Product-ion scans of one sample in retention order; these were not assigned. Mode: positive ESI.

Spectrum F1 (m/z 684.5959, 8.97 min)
59.0634:100
60.0660:6
341.3056:4
383.3135:11
384.3190:23
385.3221:16
409.3304:12
410.3361:32
411.3374:30
578.5232:13
579.5257:55
607.5659:34

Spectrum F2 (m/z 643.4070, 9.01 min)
341.3049:27
342.3087:26
607.5648:14
608.5657:100
610.1846:5
626.5784:5

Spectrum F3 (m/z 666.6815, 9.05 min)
59.0627:18
252.2664:2
264.2760:5
282.3034:1
311.2906:2
313.2883:2
339.3022:2
341.3130:5
367.3211:4
395.3507:3
407.3186:1
551.5005:27
561.5207:5
589.5582:4
607.5568:7
608.6281:1
608.6594:1
630.6143:5
631.5291:5
631.5447:3
631.5771:5
648.6166:5
648.6476:8
649.6092:7
664.5673:3
666.6849:100

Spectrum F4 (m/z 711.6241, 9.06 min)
59.0629:13
409.0080:1
409.3102:1
409.3242:2
409.3449:1
410.3313:4
410.3502:1
410.3678:1
411.3422:5
412.3383:4
413.3428:1
413.3527:1
414.3663:3
437.3567:2
550.4888:1
578.4976:1
578.5367:1
604.5334:2
605.5423:2
606.5142:1
606.5447:10
634.5507:1
651.5216:2
689.6381:1
693.6951:1
694.5280:1
711.6215:100

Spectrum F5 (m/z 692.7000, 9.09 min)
59.0628:18
577.5208:22
634.6470:3
647.4563:1
675.4926:2
690.4850:1
692.7010:100

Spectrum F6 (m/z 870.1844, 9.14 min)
184.0737:100
712.6373:6
807.5858:5
808.6547:4
835.6171:5
843.7316:8
844.6748:29
844.7322:4
845.6779:31
859.7048:6
865.7109:8
866.6599:48
867.6614:47
868.6639:4
870.1870:33

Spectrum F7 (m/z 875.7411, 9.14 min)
184.0738:40
185.0769:16
186.0781:10
689.6426:10
690.6461:100

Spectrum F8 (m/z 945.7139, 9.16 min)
184.0730:7
504.3528:1
762.6551:2
798.5418:1
844.6817:1
846.6164:1
846.6900:28
846.7304:3
858.6927:16
872.7025:13
873.7113:29
885.6002:2
885.6366:4
886.6126:5
887.7157:7
894.6819:3
895.7025:2
905.6484:2
910.7462:1
923.6798:1
945.7050:100

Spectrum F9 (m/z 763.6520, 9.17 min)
59.0631:15
184.0731:15
185.0724:2
186.0779:1
310.3112:9
339.2886:9
464.3882:1
578.5150:3
578.5312:1
646.6484:1
703.4900:1
746.5632:10
761.1186:2
763.6480:100

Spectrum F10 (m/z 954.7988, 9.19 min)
184.0729:12
689.6502:4
727.4987:6
760.5822:62
770.5531:6
835.6196:6
872.7065:24
894.6895:100
896.7114:55
954.7911:90

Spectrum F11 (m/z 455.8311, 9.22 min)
321.2108:100
339.2210:8
407.3188:16
455.8333:35

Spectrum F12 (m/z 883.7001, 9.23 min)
184.0736:12
711.6260:7
835.6165:14
872.7093:100
873.7112:7
883.7010:16

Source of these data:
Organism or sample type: Mus musculus
Study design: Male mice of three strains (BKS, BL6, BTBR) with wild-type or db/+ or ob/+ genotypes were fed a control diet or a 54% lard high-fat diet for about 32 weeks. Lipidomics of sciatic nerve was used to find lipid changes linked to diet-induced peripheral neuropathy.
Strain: BTBR
Time: 36 weeks of age
Material: sciatic nerve
Treatment: high-fat diet (54% kcal lard)
Genotype: wild type
Method: QTOF positive mode
Project: Metabolomics Workbench ST000780 - GNPS - High fat diet and sciatic nerves functions
